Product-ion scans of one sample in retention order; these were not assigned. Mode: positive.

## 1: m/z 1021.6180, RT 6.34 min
-----
184.072 ... 100
185.074 ... 5
186.076 ... 3
200.091 ... 3
483.238 ... 7
500.273 ... 9
520.338 ... 11
521.344 ... 4
522.255 ... 7
542.316 ... 26
543.318 ... 9
544.336 ... 89
545.342 ... 23
548.281 ... 7
566.321 ... 7
-----

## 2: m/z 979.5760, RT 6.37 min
-----
216.064 ... 4
306.276 ... 5
337.276 ... 22
361.272 ... 23
362.274 ... 9
457.233 ... 5
460.279 ... 14
461.283 ... 8
478.292 ... 90
479.295 ... 18
480.308 ... 6
484.281 ... 21
485.285 ... 5
500.274 ... 24
501.282 ... 6
502.291 ... 100
503.294 ... 24
542.313 ... 7
-----

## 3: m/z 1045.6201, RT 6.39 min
-----
104.107 ... 5
184.073 ... 5
520.337 ... 100
521.340 ... 39
522.344 ... 11
542.319 ... 12
543.324 ... 4
544.337 ... 5
1041.677 ... 5
-----

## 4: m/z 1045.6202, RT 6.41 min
-----
104.107 ... 31
184.074 ... 16
483.254 ... 4
520.337 ... 100
521.339 ... 56
522.339 ... 18
523.345 ... 6
542.254 ... 3
542.317 ... 19
543.320 ... 4
544.337 ... 38
545.339 ... 13
566.321 ... 9
567.330 ... 4
568.338 ... 14
1040.671 ... 4
1041.674 ... 5
1042.695 ... 3
-----

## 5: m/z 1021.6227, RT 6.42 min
-----
104.108 ... 25
105.106 ... 4
184.072 ... 21
286.160 ... 3
483.236 ... 4
520.338 ... 100
521.342 ... 36
522.344 ... 5
523.346 ... 4
542.314 ... 25
543.316 ... 9
544.338 ... 51
545.341 ... 22
546.336 ... 4
566.316 ... 7
567.319 ... 5
568.341 ... 7
-----

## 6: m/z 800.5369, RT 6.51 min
-----
146.982 ... 24
147.984 ... 3
184.075 ... 5
313.272 ... 10
459.245 ... 53
460.251 ... 16
461.253 ... 4
518.322 ... 100
519.324 ... 23
520.325 ... 3
-----

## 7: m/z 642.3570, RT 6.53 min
-----
140.069 ... 13
146.982 ... 9
151.075 ... 9
152.071 ... 11
170.083 ... 14
176.989 ... 7
188.090 ... 100
206.097 ... 23
220.034 ... 14
265.001 ... 8
283.017 ... 44
294.078 ... 10
339.288 ... 99
340.290 ... 22
361.287 ... 13
362.272 ... 11
540.293 ... 12
558.315 ... 14
-----

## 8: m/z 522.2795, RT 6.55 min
-----
88.043 ... 3
98.986 ... 6
104.108 ... 20
124.998 ... 6
153.121 ... 3
155.011 ... 3
173.022 ... 7
184.073 ... 100
185.077 ... 7
186.071 ... 4
199.036 ... 3
263.239 ... 5
337.272 ... 44
338.274 ... 12
350.270 ... 4
520.336 ... 4
-----

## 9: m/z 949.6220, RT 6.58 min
-----
104.107 ... 16
184.072 ... 8
478.321 ... 5
496.338 ... 100
497.339 ... 31
498.341 ... 5
518.321 ... 8
519.318 ... 3
-----

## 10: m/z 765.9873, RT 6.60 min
-----
104.108 ... 25
459.243 ... 14
460.255 ... 5
496.335 ... 7
518.319 ... 100
519.323 ... 30
520.323 ... 6
-----

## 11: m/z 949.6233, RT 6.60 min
-----
104.108 ... 12
184.075 ... 12
496.337 ... 100
497.338 ... 20
498.355 ... 5
518.331 ... 11
-----

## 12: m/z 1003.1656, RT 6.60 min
-----
104.106 ... 4
480.313 ... 4
496.253 ... 3
496.338 ... 100
497.339 ... 38
498.340 ... 9
518.317 ... 31
519.327 ... 9
520.328 ... 9
546.357 ... 5
547.358 ... 3
991.671 ... 39
992.672 ... 18
993.677 ... 8
-----

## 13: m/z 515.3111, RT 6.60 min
-----
104.108 ... 31
146.982 ... 7
313.271 ... 5
459.246 ... 100
460.249 ... 5
-----

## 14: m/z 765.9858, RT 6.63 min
-----
104.108 ... 21
459.245 ... 10
460.240 ... 5
461.246 ... 4
496.346 ... 5
497.342 ... 6
518.319 ... 100
519.319 ... 33
520.324 ... 7
542.310 ... 3
674.206 ... 3
-----

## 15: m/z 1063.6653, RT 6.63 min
-----
104.108 ... 48
184.072 ... 10
459.250 ... 8
460.246 ... 7
496.286 ... 8
496.339 ... 74
497.336 ... 26
498.348 ... 6
509.266 ... 5
510.359 ... 6
518.267 ... 5
518.321 ... 100
519.323 ... 26
520.327 ... 7
547.352 ... 4
568.335 ... 57
569.335 ... 17
1063.660 ... 19
-----

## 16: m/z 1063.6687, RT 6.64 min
-----
104.107 ... 42
184.070 ... 21
459.246 ... 7
460.244 ... 6
472.248 ... 5
496.337 ... 100
497.343 ... 34
510.213 ... 5
518.277 ... 8
518.324 ... 56
519.322 ... 36
520.340 ... 6
544.327 ... 17
546.349 ... 8
568.334 ... 42
569.342 ... 7
727.590 ... 8
1063.666 ... 17
-----

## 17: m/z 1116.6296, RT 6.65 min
-----
104.112 ... 9
184.073 ... 14
317.071 ... 3
459.251 ... 6
496.337 ... 100
497.344 ... 17
498.341 ... 5
518.320 ... 27
519.321 ... 5
522.363 ... 7
544.338 ... 7
546.362 ... 3
-----

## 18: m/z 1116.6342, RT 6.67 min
-----
104.107 ... 10
130.069 ... 5
136.056 ... 5
184.070 ... 17
401.273 ... 5
409.240 ... 6
485.259 ... 9
486.950 ... 8
496.335 ... 100
497.341 ... 33
498.337 ... 6
518.327 ... 28
519.330 ... 10
522.354 ... 21
523.341 ... 7
544.330 ... 23
545.339 ... 8
618.230 ... 5
-----

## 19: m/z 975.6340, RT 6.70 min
-----
104.103 ... 4
184.072 ... 7
459.255 ... 3
480.294 ... 4
496.269 ... 4
496.336 ... 100
497.342 ... 35
502.292 ... 11
518.327 ... 4
544.338 ... 3
570.344 ... 3
-----

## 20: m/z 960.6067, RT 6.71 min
-----
216.064 ... 4
339.287 ... 35
340.294 ... 8
462.295 ... 21
463.297 ... 5
480.306 ... 100
481.307 ... 22
482.316 ... 4
-----

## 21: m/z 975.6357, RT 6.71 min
-----
105.112 ... 3
157.069 ... 4
184.076 ... 14
223.118 ... 4
224.097 ... 4
339.283 ... 4
480.303 ... 5
496.271 ... 5
496.336 ... 100
497.342 ... 32
498.333 ... 4
502.294 ... 6
503.298 ... 4
518.326 ... 9
519.323 ... 4
524.261 ... 6
544.336 ... 5
635.316 ... 4
-----

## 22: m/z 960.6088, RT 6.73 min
-----
86.096 ... 4
159.095 ... 5
216.060 ... 10
256.160 ... 4
339.289 ... 33
419.251 ... 9
462.299 ... 18
463.296 ... 5
464.290 ... 6
480.307 ... 100
481.307 ... 31
483.324 ... 4
485.278 ... 8
518.318 ... 5
522.353 ... 15
523.358 ... 4
544.334 ... 27
545.339 ... 7
-----

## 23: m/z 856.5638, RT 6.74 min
-----
86.097 ... 3
104.107 ... 17
105.111 ... 6
155.074 ... 3
251.127 ... 4
339.284 ... 3
453.240 ... 3
485.261 ... 21
486.266 ... 6
522.363 ... 3
544.250 ... 6
544.337 ... 100
545.235 ... 3
545.345 ... 38
546.330 ... 9
-----

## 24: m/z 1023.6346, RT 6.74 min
-----
104.107 ... 16
120.080 ... 4
184.075 ... 4
215.137 ... 4
485.256 ... 9
486.268 ... 4
496.346 ... 4
522.356 ... 33
523.365 ... 12
544.203 ... 5
544.336 ... 100
545.339 ... 53
546.343 ... 8
681.346 ... 4
764.236 ... 4
-----

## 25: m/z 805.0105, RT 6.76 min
-----
104.109 ... 20
184.073 ... 3
485.260 ... 10
486.268 ... 3
522.353 ... 3
544.337 ... 100
545.336 ... 28
546.342 ... 6
-----

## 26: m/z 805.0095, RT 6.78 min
-----
104.105 ... 26
147.076 ... 5
149.093 ... 6
283.999 ... 6
339.300 ... 6
369.087 ... 5
438.175 ... 5
485.262 ... 17
486.257 ... 9
501.148 ... 5
522.346 ... 6
524.370 ... 5
544.333 ... 100
545.341 ... 49
684.300 ... 5
712.271 ... 9
-----

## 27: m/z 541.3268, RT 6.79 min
-----
104.108 ... 31
146.980 ... 8
485.262 ... 100
486.265 ... 8
-----

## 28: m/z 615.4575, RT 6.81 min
-----
301.210 ... 21
302.216 ... 4
319.222 ... 100
320.226 ... 18
-----

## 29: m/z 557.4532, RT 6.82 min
-----
95.087 ... 19
109.102 ... 25
119.088 ... 24
121.099 ... 19
133.101 ... 16
137.132 ... 19
145.100 ... 22
161.132 ... 21
175.149 ... 20
187.150 ... 16
201.165 ... 17
231.211 ... 19
279.233 ... 18
303.228 ... 14
317.250 ... 18
331.263 ... 13
521.439 ... 16
557.453 ... 100
-----

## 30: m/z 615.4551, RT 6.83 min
-----
301.210 ... 20
302.210 ... 5
319.221 ... 100
320.224 ... 23
-----

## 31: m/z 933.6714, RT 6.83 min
-----
239.082 ... 6
253.084 ... 4
341.203 ... 100
342.207 ... 23
344.214 ... 4
376.212 ... 4
399.160 ... 4
461.127 ... 5
544.344 ... 15
762.026 ... 5
772.391 ... 4
-----

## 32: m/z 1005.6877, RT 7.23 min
-----
104.110 ... 14
184.072 ... 9
524.370 ... 100
525.371 ... 24
526.366 ... 6
546.350 ... 16
547.355 ... 5
-----

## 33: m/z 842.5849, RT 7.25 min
-----
104.108 ... 19
487.275 ... 33
488.286 ... 5
524.361 ... 7
546.351 ... 100
547.352 ... 19
548.356 ... 4
-----

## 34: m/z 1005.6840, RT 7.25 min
-----
104.107 ... 9
184.069 ... 10
301.109 ... 4
326.158 ... 4
524.367 ... 100
525.194 ... 3
525.375 ... 24
526.379 ... 11
546.355 ... 32
547.351 ... 17
548.361 ... 3
-----

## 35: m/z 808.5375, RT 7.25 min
-----
104.107 ... 22
134.999 ... 4
184.073 ... 30
199.157 ... 4
271.115 ... 6
408.089 ... 4
487.279 ... 14
524.364 ... 14
529.255 ... 4
546.351 ... 100
547.296 ... 4
547.353 ... 23
548.356 ... 14
646.250 ... 4
746.118 ... 6
749.517 ... 4
751.019 ... 4
769.986 ... 4
-----

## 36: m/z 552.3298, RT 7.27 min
-----
98.987 ... 4
104.110 ... 11
142.947 ... 5
184.072 ... 100
185.074 ... 13
251.129 ... 4
302.006 ... 5
302.796 ... 4
363.281 ... 6
365.298 ... 5
402.064 ... 4
410.198 ... 5
425.096 ... 4
506.362 ... 6
524.274 ... 4
524.364 ... 9
525.344 ... 5
550.388 ... 7
-----

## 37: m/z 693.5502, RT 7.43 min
-----
177.090 ... 4
184.074 ... 7
197.076 ... 4
296.916 ... 3
346.171 ... 4
346.268 ... 21
347.271 ... 9
367.211 ... 5
370.271 ... 100
371.267 ... 19
399.249 ... 5
433.236 ... 3
486.175 ... 4
517.148 ... 3
-----

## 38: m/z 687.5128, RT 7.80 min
-----
120.002 ... 5
176.991 ... 5
184.070 ... 15
194.992 ... 5
204.089 ... 5
233.184 ... 5
264.264 ... 5
269.028 ... 6
314.264 ... 6
333.239 ... 100
334.238 ... 16
377.271 ... 29
378.269 ... 5
382.280 ... 5
399.973 ... 6
425.243 ... 5
503.342 ... 5
-----

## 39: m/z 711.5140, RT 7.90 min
-----
161.134 ... 4
174.990 ... 6
182.891 ... 4
189.003 ... 5
227.004 ... 4
263.237 ... 4
280.083 ... 4
282.149 ... 4
350.232 ... 4
355.173 ... 10
356.158 ... 7
357.238 ... 100
358.244 ... 34
361.925 ... 4
377.268 ... 18
378.258 ... 4
414.948 ... 4
507.237 ... 4
-----

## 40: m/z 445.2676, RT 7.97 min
-----
91.055 ... 11
95.088 ... 6
98.986 ... 9
111.116 ... 4
119.052 ... 12
123.045 ... 14
136.077 ... 100
137.080 ... 7
147.039 ... 4
155.009 ... 5
165.055 ... 53
166.058 ... 4
182.080 ... 35
183.039 ... 6
209.018 ... 7
212.037 ... 4
301.205 ... 4
313.270 ... 9
-----

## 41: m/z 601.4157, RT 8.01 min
-----
91.055 ... 4
98.988 ... 7
122.064 ... 4
155.009 ... 9
173.020 ... 4
179.103 ... 4
189.170 ... 4
209.079 ... 4
267.120 ... 5
307.231 ... 4
317.068 ... 4
323.195 ... 100
324.194 ... 15
325.193 ... 8
341.301 ... 38
342.307 ... 14
421.252 ... 4
518.841 ... 4
-----

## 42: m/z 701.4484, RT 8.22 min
-----
184.072 ... 32
371.252 ... 6
373.209 ... 100
374.213 ... 26
375.215 ... 3
-----

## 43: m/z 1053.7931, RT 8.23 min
-----
373.211 ... 11
666.479 ... 9
667.483 ... 9
668.481 ... 3
723.429 ... 4
725.556 ... 100
726.558 ... 38
727.580 ... 7
-----

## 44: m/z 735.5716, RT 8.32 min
-----
184.073 ... 43
379.279 ... 100
380.284 ... 25
-----

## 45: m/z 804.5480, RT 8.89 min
-----
86.098 ... 10
146.982 ... 100
164.988 ... 6
184.072 ... 15
599.500 ... 17
603.527 ... 10
619.467 ... 13
621.483 ... 49
622.487 ... 20
623.491 ... 7
625.511 ... 28
743.464 ... 8
745.474 ... 31
746.473 ... 16
747.487 ... 7
749.504 ... 28
802.536 ... 7
804.549 ... 58
-----

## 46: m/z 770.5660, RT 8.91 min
-----
133.085 ... 11
146.981 ... 100
164.006 ... 11
177.112 ... 11
184.076 ... 45
184.892 ... 11
239.232 ... 12
327.224 ... 21
328.230 ... 14
441.225 ... 11
565.513 ... 24
587.497 ... 36
588.504 ... 16
709.505 ... 14
711.494 ... 28
712.500 ... 16
768.583 ... 11
770.559 ... 60
-----

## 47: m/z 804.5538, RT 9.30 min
-----
134.996 ... 13
173.118 ... 7
184.074 ... 100
185.063 ... 7
191.124 ... 7
202.114 ... 6
288.998 ... 8
311.177 ... 6
336.918 ... 6
340.155 ... 6
341.072 ... 6
362.907 ... 6
369.267 ... 6
404.939 ... 6
577.035 ... 5
621.487 ... 8
625.515 ... 8
745.468 ... 12
-----

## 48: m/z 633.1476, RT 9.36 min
-----
121.099 ... 9
135.003 ... 100
136.004 ... 9
158.965 ... 10
163.073 ... 8
184.887 ... 10
223.060 ... 17
226.872 ... 10
226.950 ... 51
296.900 ... 10
301.058 ... 9
315.000 ... 22
355.071 ... 12
356.068 ... 11
357.068 ... 18
359.030 ... 16
631.457 ... 11
633.147 ... 100
-----

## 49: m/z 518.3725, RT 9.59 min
-----
111.078 ... 6
125.003 ... 6
126.065 ... 5
135.000 ... 17
156.985 ... 6
188.028 ... 5
197.082 ... 6
249.067 ... 6
305.127 ... 39
361.192 ... 100
362.194 ... 23
417.249 ... 46
418.247 ... 8
419.272 ... 6
459.358 ... 5
473.316 ... 14
474.335 ... 9
515.280 ... 5
-----

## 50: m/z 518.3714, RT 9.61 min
-----
82.075 ... 6
135.004 ... 25
195.101 ... 5
245.110 ... 8
249.071 ... 6
305.128 ... 49
306.125 ... 5
361.192 ... 100
362.199 ... 33
417.256 ... 15
473.312 ... 6
-----

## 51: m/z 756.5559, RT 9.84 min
-----
134.999 ... 9
142.939 ... 11
146.983 ... 9
184.074 ... 81
185.082 ... 11
226.950 ... 6
232.179 ... 5
262.945 ... 6
314.994 ... 10
382.866 ... 7
407.285 ... 6
414.211 ... 6
494.960 ... 6
498.849 ... 6
520.995 ... 6
552.124 ... 8
615.426 ... 6
756.559 ... 100
-----

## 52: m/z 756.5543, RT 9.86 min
-----
131.108 ... 2
135.003 ... 4
141.056 ... 2
146.982 ... 2
181.085 ... 3
184.072 ... 36
195.093 ... 2
251.121 ... 2
260.968 ... 2
268.128 ... 2
270.972 ... 4
295.113 ... 2
315.004 ... 2
552.513 ... 2
566.323 ... 2
568.523 ... 2
570.408 ... 2
756.560 ... 100
-----

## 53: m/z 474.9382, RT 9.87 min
-----
97.064 ... 7
109.099 ... 11
125.097 ... 6
135.004 ... 100
167.069 ... 7
169.156 ... 8
175.112 ... 8
197.072 ... 9
200.945 ... 7
202.989 ... 7
268.124 ... 7
270.977 ... 14
291.117 ... 7
347.176 ... 23
358.234 ... 7
403.223 ... 14
403.251 ... 14
459.312 ... 7
-----

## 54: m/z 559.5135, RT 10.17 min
-----
90.974 ... 2
123.042 ... 2
123.120 ... 2
135.003 ... 14
135.118 ... 2
158.959 ... 2
175.030 ... 2
193.008 ... 2
195.097 ... 2
212.091 ... 3
216.916 ... 5
219.144 ... 2
240.116 ... 2
255.062 ... 2
255.121 ... 3
300.176 ... 2
313.160 ... 2
559.510 ... 100
-----

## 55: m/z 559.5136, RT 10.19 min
-----
123.031 ... 2
132.987 ... 3
135.004 ... 16
148.001 ... 2
158.961 ... 2
175.032 ... 3
184.982 ... 2
191.025 ... 2
192.067 ... 2
200.945 ... 2
204.142 ... 2
223.095 ... 2
314.999 ... 2
342.158 ... 2
557.438 ... 2
559.512 ... 100
-----

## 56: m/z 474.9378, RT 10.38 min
-----
135.004 ... 100
155.071 ... 7
158.965 ... 22
175.034 ... 8
179.109 ... 6
184.988 ... 6
200.952 ... 22
202.995 ... 7
249.106 ... 10
269.065 ... 8
270.979 ... 34
347.180 ... 42
363.164 ... 6
382.298 ... 6
403.232 ... 9
459.310 ... 7
473.359 ... 9
473.404 ... 9
-----

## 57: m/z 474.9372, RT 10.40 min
-----
114.059 ... 3
135.003 ... 100
136.004 ... 5
151.073 ... 3
151.110 ... 4
158.951 ... 4
173.079 ... 4
181.091 ... 3
209.082 ... 5
270.980 ... 21
271.998 ... 4
341.313 ... 4
347.177 ... 17
381.306 ... 4
403.238 ... 10
409.223 ... 4
459.303 ... 6
473.338 ... 4
-----

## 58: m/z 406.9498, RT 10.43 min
-----
132.985 ... 11
134.025 ... 6
135.002 ... 100
138.104 ... 6
155.952 ... 7
177.088 ... 6
179.064 ... 7
195.095 ... 14
202.992 ... 5
249.186 ... 6
255.134 ... 6
270.974 ... 8
283.254 ... 6
320.176 ... 6
349.196 ... 7
-----

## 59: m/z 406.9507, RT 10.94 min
-----
90.978 ... 6
99.043 ... 6
135.003 ... 100
147.004 ... 7
155.068 ... 9
163.111 ... 6
177.086 ... 8
195.101 ... 9
234.093 ... 6
237.107 ... 6
265.105 ... 6
267.127 ... 7
270.980 ... 7
273.025 ... 8
307.183 ... 7
341.151 ... 6
347.167 ... 8
405.111 ... 6
-----

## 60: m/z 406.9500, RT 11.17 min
-----
100.109 ... 5
123.036 ... 5
135.002 ... 100
136.013 ... 7
137.099 ... 5
177.084 ... 11
179.064 ... 8
203.024 ... 6
207.097 ... 5
219.139 ... 5
223.092 ... 13
226.943 ... 8
237.111 ... 14
270.978 ... 7
283.099 ... 5
315.221 ... 5
339.180 ... 5
405.170 ... 7
-----

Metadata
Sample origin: Mus musculus
MS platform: maXis 4G
This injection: treatment: vehicle; extract: methanol-water (7:3); material: ileum
Title: Bile acids gavage experiment
MassIVE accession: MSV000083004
